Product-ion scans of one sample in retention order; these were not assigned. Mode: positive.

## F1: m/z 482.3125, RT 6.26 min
>40%: 283.2617, 482.3133
10-40%: 244.0715
<10%: 109.1005, 132.0954, 133.0825, 155.1704, 161.1163, 163.1488, 187.1487, 195.1015, 197.1196, 210.1122, 211.0861, 213.0750, 243.2301, 283.1842, 284.2552, 302.9306, 318.1565, 325.2802, 327.1945, 341.2381, 354.2467, 361.1304, 382.1770, 402.3589, 403.3690

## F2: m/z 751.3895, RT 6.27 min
>40%: 751.3899
10-40%: 114.0662, 157.1048, 167.1107, 199.1235, 292.9251, 631.4318, 697.0095
<10%: 123.0784, 133.0932, 203.9845, 221.1339, 245.0724, 250.9918, 297.0950, 367.1707, 391.2125, 465.1252, 465.2836, 488.3469, 495.3602, 529.4179, 603.0302, 650.4742, 651.4703, 669.5020, 705.0187, 749.4496

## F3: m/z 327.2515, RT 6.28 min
>40%: 327.2489
10-40%: 117.0908, 145.0992, 161.0971, 199.0057, 286.2927, 303.1030, 303.2864
<10%: 211.9109, 244.0363, 299.2658

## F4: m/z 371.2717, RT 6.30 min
>40%: 105.0698, 228.0620, 241.1834, 244.2657, 255.2324, 264.2671, 336.2874, 353.1937, 354.1264, 369.3979
10-40%: 248.0161, 249.0662, 285.0086, 290.0294, 354.3040, 354.3384, 355.2909

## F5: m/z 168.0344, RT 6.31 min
>40%: 84.9612, 168.0384
10-40%: 121.9858, 162.0109
<10%: 99.0211

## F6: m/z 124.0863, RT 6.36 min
>40%: 124.0868
10-40%: 123.0909, 124.0347

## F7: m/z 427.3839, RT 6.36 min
>40%: 324.3238
10-40%: 271.1567, 309.2827, 310.2833, 311.2808, 333.3001, 350.3247, 371.2341, 385.1775, 427.3901
<10%: 83.0474, 123.0744, 203.0663, 207.0519, 226.2543, 238.2234, 295.2290, 324.9771, 325.1163, 325.3236, 326.2513, 326.9004, 355.2556, 386.1776, 402.1735, 408.4042, 425.1680, 425.3042

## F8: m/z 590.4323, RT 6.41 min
>40%: 573.4010, 590.4271
10-40%: 111.0805, 133.0845, 177.1172, 207.1230, 209.0720, 239.1467, 247.1969, 251.1391, 255.1587, 291.2301, 305.1482, 307.1056, 323.1348, 360.2247, 364.9959, 399.2299, 410.3488, 444.1422, 447.2569, 513.0968, 539.3207, 545.1384, 546.2505, 550.3229, 575.2859, 588.4355

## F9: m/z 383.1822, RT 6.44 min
>40%: 383.1814
10-40%: 152.0709, 188.0347, 217.1936, 297.2833, 341.2317, 345.2450, 381.1369, 381.3619
<10%: 177.0942, 262.0692, 324.3159, 342.2127, 359.2327, 364.2286, 381.3282, 381.4166

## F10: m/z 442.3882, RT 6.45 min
>40%: 309.2753, 442.3845
10-40%: 103.0515, 104.0444, 129.1063, 135.1203, 221.1423, 257.1494, 299.1359, 303.0520, 310.2784, 315.1825, 323.2863, 383.1822, 383.2116, 389.3326
<10%: 325.2784, 338.3079, 340.3247, 377.0655, 397.2136, 424.3080, 426.8731, 437.1705, 440.3504

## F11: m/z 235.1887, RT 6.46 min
>40%: 86.0923
10-40%: 193.0833

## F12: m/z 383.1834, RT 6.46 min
>40%: 383.1888
10-40%: 119.0499, 142.9431, 237.2176, 262.1588, 274.0744, 325.3193, 344.3126, 347.2653, 359.2212, 381.2411
<10%: 83.0870, 361.0406

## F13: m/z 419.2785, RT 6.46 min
>40%: 132.0967, 156.0669, 167.1098, 173.1320, 222.9895, 293.1423, 329.0815, 333.2325, 337.2608, 371.1783, 377.1609, 395.1801, 399.2818, 413.1888, 417.1519, 417.3705, 417.4122
10-40%: 236.1308, 315.2145, 331.0615, 383.2754, 403.2380, 416.3758

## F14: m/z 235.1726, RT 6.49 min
>40%: 163.0267, 183.1702
10-40%: 189.1001

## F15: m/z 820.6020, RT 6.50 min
>40%: 820.6056
10-40%: 89.0614, 131.0725, 159.1045, 221.1401, 283.1701, 301.2671, 398.2480, 521.1133, 767.4808
<10%: 114.1373, 133.0834, 177.1132, 257.2534, 262.1713, 311.2875, 319.8469, 326.2395, 359.3177, 399.2943, 403.2008, 424.7475, 483.2615, 521.3115, 537.3485, 569.3512, 631.4169, 719.1759

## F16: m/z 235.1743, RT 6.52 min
>40%: 86.0978, 87.0990
10-40%: 229.9353

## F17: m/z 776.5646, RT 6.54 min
>40%: 776.5721
10-40%: 87.0423, 117.0911, 133.0850, 151.0784, 177.1116, 278.1542, 283.1809, 693.9819
<10%: 89.0612, 113.1323, 179.1055, 229.1440, 287.1388, 309.1288, 363.1762, 365.1676, 377.1701, 385.1649, 403.9951, 483.2281, 489.2169, 529.3367, 561.9650, 741.1136, 759.5444, 759.5854, 774.4116

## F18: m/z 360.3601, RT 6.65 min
>40%: 360.3586
10-40%: 268.2991
<10%: 81.0674, 90.9009, 91.0538, 92.0555, 102.0579, 120.0554, 120.0707, 120.0916, 240.2608, 269.3120, 281.1469, 292.1838, 298.9641, 306.9413, 340.3476, 344.0286, 358.3178, 358.3613

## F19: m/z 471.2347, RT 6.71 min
>40%: 471.2357
<10%: 167.1038, 169.0387, 179.1349, 187.1447, 189.1077, 195.1212, 196.1356, 206.1310, 217.1902, 251.1827, 299.0797, 318.0705, 338.2504, 344.1902, 359.2901, 371.2968, 377.1505, 391.3489, 407.4277, 417.3322, 455.3364, 468.3615, 469.2295

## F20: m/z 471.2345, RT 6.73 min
>40%: 471.2350
<10%: 99.0487, 160.1218, 195.1158, 207.0317, 211.0447, 225.2159, 231.1728, 273.0907, 297.1967, 311.2552, 311.2900, 311.3224, 352.2841, 369.2812, 393.0350, 399.2304, 405.2184, 435.3438, 452.3199, 468.3979, 469.2703, 469.3399

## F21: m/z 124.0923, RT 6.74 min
>40%: 124.0876
10-40%: 124.0371
<10%: 123.0904, 123.1598

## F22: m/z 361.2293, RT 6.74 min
>40%: 119.0882, 185.0831, 186.0909, 203.1280, 223.1920, 268.3002, 301.1516, 359.2405
10-40%: 319.3211

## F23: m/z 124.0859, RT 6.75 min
>40%: 124.0866
10-40%: 124.0367
<10%: 124.4410

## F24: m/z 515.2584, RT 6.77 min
>40%: 515.2621
<10%: 135.1206, 157.1016, 171.0822, 177.1105, 196.0941, 203.1839, 239.1557, 240.1925, 253.2141, 263.1569, 279.2288, 293.1972, 374.2868, 435.2062, 437.3348, 477.1990, 477.2263, 513.3560

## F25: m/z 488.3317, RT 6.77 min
>40%: 391.3394
10-40%: 105.0750, 133.0813, 169.0792, 183.1286, 187.1171, 217.1477, 233.0641, 277.1849, 299.1967, 309.1731, 393.3474, 408.3605, 409.3413, 409.3658, 416.2138, 453.2020
<10%: 97.0996, 133.0992, 151.0715, 175.1483, 189.0037, 195.1142, 217.1101, 270.3175, 392.3434, 435.2583, 446.0785

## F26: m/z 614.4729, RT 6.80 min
>40%: 89.0567, 91.0590, 97.0654, 109.0955, 117.0939, 145.1001, 159.1104, 171.1331, 175.1202, 179.1559, 183.0110, 191.1105, 221.1470, 231.1750, 283.2578, 311.2242, 348.2931, 391.3416, 414.3299, 415.2523, 416.2583, 515.2524, 535.0084, 597.4514, 611.3729
10-40%: 113.1292, 255.1164, 371.2114

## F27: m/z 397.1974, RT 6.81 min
>40%: 107.0734, 133.0854, 209.1518, 235.0663, 277.2061, 296.2908, 339.1897, 378.3316
10-40%: 234.9791, 375.2323

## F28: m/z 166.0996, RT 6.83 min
>40%: 124.0874, 166.0967

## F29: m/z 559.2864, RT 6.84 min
>40%: 559.2881
<10%: 89.0569, 133.0821, 169.0157, 173.1096, 199.1435, 205.1309, 233.1708, 245.1444, 259.2304, 263.1910, 283.1815, 283.2576, 292.1429, 305.1678, 353.2602, 355.1422, 363.2571, 367.2710, 377.2590, 413.2633, 439.3326, 455.3513, 479.4026, 480.4074, 509.1015, 556.3997, 557.4243

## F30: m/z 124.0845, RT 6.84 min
>40%: 124.0851
<10%: 124.0342

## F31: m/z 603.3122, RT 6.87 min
>40%: 603.3163
<10%: 112.0592, 113.0715, 116.0795, 118.0838, 131.0910, 133.0855, 137.1357, 169.1171, 177.0471, 195.1178, 211.1453, 233.1749, 265.1016, 283.2626, 411.3072, 441.2279, 483.3662, 484.3859, 496.3553, 523.3597, 523.4125, 524.3939, 524.4388, 573.4895, 600.3601, 600.4996, 601.3852

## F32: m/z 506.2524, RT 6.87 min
>40%: 105.0716, 249.1150, 489.2279
10-40%: 90.0653, 119.0516, 157.1027, 167.0746, 173.0937, 207.1755, 250.1206, 254.0527, 369.1640, 490.2335
<10%: 137.0947, 141.1370, 163.1028, 180.0699, 204.9179, 210.1329, 235.1351, 271.1934, 273.2555, 305.1047, 355.1676, 403.2743, 481.2729, 491.2451, 503.3783

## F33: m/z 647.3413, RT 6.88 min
>40%: 647.3398
<10%: 93.0650, 117.0879, 123.0726, 159.0979, 184.0662, 189.1109, 241.1007, 243.1130, 247.1622, 251.1381, 265.1063, 283.2427, 287.1520, 288.1607, 321.2328, 331.2153, 333.2220, 367.2730, 371.2283, 441.2584, 441.3365, 451.1620, 527.3854, 528.3867, 543.3897, 567.3795, 645.4023

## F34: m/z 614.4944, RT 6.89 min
>40%: 89.0590, 117.0920, 123.0778, 125.0813, 133.0842, 177.1119, 179.1424, 204.0005, 239.1638, 298.2425, 303.2203, 315.2962, 330.7702, 335.1007, 339.2640, 361.2307, 375.2054, 408.2975, 426.3066, 427.3260, 433.2843, 435.3489, 439.3010, 481.3136, 505.2388, 594.4719, 598.4709, 611.3430

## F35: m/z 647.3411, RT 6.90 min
>40%: 647.3419
<10%: 89.0577, 97.0657, 113.1390, 117.0905, 133.0840, 166.1650, 193.0317, 239.0876, 279.1990, 281.0841, 283.2622, 287.1387, 303.1717, 455.3316, 458.3690, 481.3123, 483.3733, 527.3944, 528.3947, 529.4117, 559.3019, 567.4456, 568.4390, 569.4788, 621.4272, 644.0251, 645.4263

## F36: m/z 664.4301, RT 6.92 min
>40%: 177.1132, 584.4774, 585.4783
10-40%: 133.0860, 160.1148, 161.1193, 221.0765, 222.0038, 254.1561, 257.0392, 284.2728, 285.2754, 311.1426, 381.1901, 390.0992, 521.3851, 545.3561, 565.3154, 567.4491, 568.4449, 584.6230, 646.3715
<10%: 239.1503, 297.2408, 315.1460, 371.2280, 415.2791, 457.3387

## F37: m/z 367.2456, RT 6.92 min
>40%: 367.2449
10-40%: 99.0814, 125.0851, 131.0664, 189.0077, 197.1822, 234.0932, 238.1903, 313.2039, 343.1654, 365.1799, 365.3950

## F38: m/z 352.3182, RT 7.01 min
>40%: 331.3020
10-40%: 77.0071, 109.1005, 131.0911, 141.1119, 151.1112, 153.0972, 245.1854, 309.2747, 313.2871
<10%: 151.0922, 152.1033, 268.8178, 275.2258, 332.3094, 335.2854, 349.3287

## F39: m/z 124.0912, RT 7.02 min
>40%: 124.0856
10-40%: 124.0365
<10%: 123.0892

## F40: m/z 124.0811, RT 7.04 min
>40%: 124.0872
10-40%: 123.0918
<10%: 124.0382

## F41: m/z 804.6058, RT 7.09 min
>40%: 804.6035
10-40%: 115.0743, 117.0905, 133.0848, 177.1101, 259.2074, 281.1418, 285.2733, 294.2225, 329.3076, 375.7246, 387.2232, 435.3215, 485.2741, 532.9157, 627.4226, 801.4626
<10%: 175.0897, 185.1360, 305.1743, 353.2669, 391.0608, 393.0084, 419.3167, 477.2944, 503.2872, 723.3829, 793.3262

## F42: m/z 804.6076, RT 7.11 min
>40%: 804.5978
10-40%: 89.0583, 98.0692, 100.1201, 133.0862, 159.0994, 177.1080, 197.2288, 219.1373, 241.2515, 247.0717, 282.1901, 283.2705, 293.2004, 313.1924, 314.2806, 353.2627, 375.9927, 379.7979, 398.2427, 407.3087, 420.2325, 445.9377, 479.2186, 520.2652, 603.4688, 690.3824, 789.5967

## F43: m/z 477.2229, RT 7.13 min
>40%: 477.2216
10-40%: 279.0580, 419.2354
<10%: 95.0852, 111.1190, 117.0914, 123.1136, 148.0444, 199.1791, 233.1731, 251.0440, 280.0638, 307.1147, 308.1077, 313.2741, 313.3566, 353.2650, 363.1669, 364.1777, 365.1845, 383.3250, 389.1691, 415.2792, 420.2345, 463.2696, 475.2711, 475.2979, 475.3285

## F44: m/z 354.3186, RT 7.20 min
>40%: 331.3035, 354.3201
10-40%: 111.0610, 313.2920, 314.2978, 332.3056, 333.3077, 349.3083
<10%: 79.0215, 97.1034, 103.0580, 121.0667, 129.0689, 131.0903, 145.1032, 147.0814, 163.1024, 203.1768, 223.0956, 233.2180, 239.1333, 247.2132, 251.2820, 275.2685, 295.2676, 329.3073, 335.3094, 336.3100

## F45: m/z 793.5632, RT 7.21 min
>40%: 793.5627
<10%: 111.0788, 117.0957, 131.0692, 159.0617, 173.1522, 177.0508, 177.1128, 226.1104, 229.1542, 232.1595, 247.1626, 284.2601, 289.0971, 311.2155, 345.2488, 349.0204, 409.2761, 427.2012, 457.2918, 502.3334, 583.3188, 695.4653, 755.5082, 790.6188, 791.4954, 791.5352, 791.6069

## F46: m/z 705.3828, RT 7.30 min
>40%: 705.3829
10-40%: 585.4325
<10%: 147.1048, 169.0264, 219.0565, 265.1091, 271.1810, 283.2645, 303.1156, 309.1329, 319.1700, 323.3004, 343.3091, 353.1529, 385.2175, 390.0483, 415.2534, 488.9858, 515.3639, 539.4120, 586.4457, 589.3232, 605.4575, 625.5170, 664.0731, 669.4144, 702.4555, 703.4648

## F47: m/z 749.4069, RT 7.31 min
>40%: 749.4075
<10%: 91.0520, 99.0441, 125.0911, 153.1264, 171.0948, 177.1124, 179.1176, 239.0831, 250.1247, 288.1507, 311.2902, 325.2092, 333.2004, 337.2332, 369.2939, 388.2470, 397.2772, 405.3043, 437.2460, 477.3445, 530.8811, 629.4535, 630.4735, 647.4667, 648.4868, 732.4891, 747.4456

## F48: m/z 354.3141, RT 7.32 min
>40%: 331.3036, 354.3163
10-40%: 314.2949, 332.3054, 349.3153
<10%: 77.0017, 95.0164, 97.0455, 99.0652, 101.0403, 117.0843, 131.0869, 147.0838, 163.1111, 179.0972, 203.1418, 205.1635, 209.1669, 217.1927, 230.1406, 235.2064, 255.3020, 312.0668, 313.2907, 315.2998, 329.7488, 333.2996, 336.3341

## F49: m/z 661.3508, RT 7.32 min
>40%: 661.3558
<10%: 89.0577, 118.0897, 127.1169, 145.0999, 177.1046, 243.1293, 265.0986, 283.1709, 371.2328, 393.2070, 393.2717, 409.3315, 413.2827, 425.3754, 437.3536, 449.3347, 453.3623, 454.3763, 481.3224, 539.2766, 541.4047, 544.3405, 581.4046, 581.4603, 582.4690, 641.4592, 659.4178

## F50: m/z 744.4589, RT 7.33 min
>40%: 647.4698
10-40%: 648.4777
<10%: 113.0592, 169.0482, 175.1349, 187.0911, 209.1182, 225.1444, 259.1766, 265.2560, 275.2361, 276.0451, 315.1782, 331.1609, 355.0688, 359.2033, 363.2592, 373.3059, 376.3260, 425.1942, 435.2088, 476.2751, 480.2563, 489.2744, 594.4540, 635.3858, 723.4383, 727.5811

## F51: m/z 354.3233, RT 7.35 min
>40%: 331.3021, 332.3055, 354.3194
10-40%: 313.2903
<10%: 113.0268, 117.0706, 118.0854, 123.1227, 128.1031, 129.0739, 131.0884, 143.0868, 147.0817, 148.0871, 151.0991, 153.1249, 161.1023, 240.2303, 293.2723, 314.2906, 315.2820, 319.3095, 333.2979, 336.3260, 349.3157, 350.3237, 351.3180, 352.1584

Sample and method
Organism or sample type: Homo sapiens
Mass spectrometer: maXis
Preparation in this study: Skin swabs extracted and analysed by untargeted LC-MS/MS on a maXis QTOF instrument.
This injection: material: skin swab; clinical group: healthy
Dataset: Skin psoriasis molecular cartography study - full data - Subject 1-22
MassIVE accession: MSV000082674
